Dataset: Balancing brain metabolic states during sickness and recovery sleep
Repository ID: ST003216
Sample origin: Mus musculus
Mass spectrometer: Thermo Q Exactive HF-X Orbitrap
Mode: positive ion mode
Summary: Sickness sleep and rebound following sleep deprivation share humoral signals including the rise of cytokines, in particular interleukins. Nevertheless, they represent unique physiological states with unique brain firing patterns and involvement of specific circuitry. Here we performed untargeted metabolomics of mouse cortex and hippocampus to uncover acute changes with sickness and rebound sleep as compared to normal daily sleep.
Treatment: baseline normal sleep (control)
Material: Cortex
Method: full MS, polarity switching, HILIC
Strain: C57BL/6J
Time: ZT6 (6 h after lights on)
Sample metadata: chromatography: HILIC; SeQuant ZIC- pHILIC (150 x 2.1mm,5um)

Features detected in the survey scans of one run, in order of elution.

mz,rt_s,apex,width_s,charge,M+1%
122.088,447,9.4e5,10,-,-
190.144,447,7.0e5,11,-,-
170.092,449,5.5e6,9,1,7
146.081,449,3.7e6,6,1,6
112.087,449,5.5e5,5,-,-
163.071,449,4.8e5,10,-,-
250.051,450,8.3e5,60,-,-
164.995,450,2.8e5,7,-,-
213.015,451,4.0e5,8,-,-
342.202,451,2.6e5,50,-,-
141.999,452,3.9e5,9,-,-
130.061,452,2.7e5,7,-,-
98.071,453,3.6e6,7,-,-
152.057,453,3.5e6,5,1,6
125.071,453,3.0e6,21,-,-
112.087,453,2.9e6,5,-,-
204.123,453,2.9e6,5,-,-
101.071,453,2.4e6,5,-,-
124.100,453,2.3e6,5,-,-
102.066,453,2.0e6,6,-,-
202.180,453,1.8e6,19,-,-
156.072,453,1.6e6,5,-,-
140.082,453,1.4e6,7,-,-
139.119,453,1.1e6,6,-,-
97.076,453,1.1e6,9,-,-
117.066,453,9.9e5,6,-,-
137.046,453,9.2e5,8,-,-
126.066,453,8.7e5,9,-,-
84.056,453,5.5e5,8,-,-
99.055,453,5.2e5,8,-,-
132.077,453,5.1e5,6,-,-
89.071,453,5.1e5,6,-,-
113.071,453,4.8e5,8,-,-
100.039,453,4.0e5,6,-,-
129.066,453,3.9e5,7,-,-
158.092,453,3.8e5,11,-,-
103.087,453,3.1e5,3,-,-
218.103,453,2.7e5,5,-,-
126.103,453,2.6e5,8,-,-
206.103,453,2.5e5,6,-,-
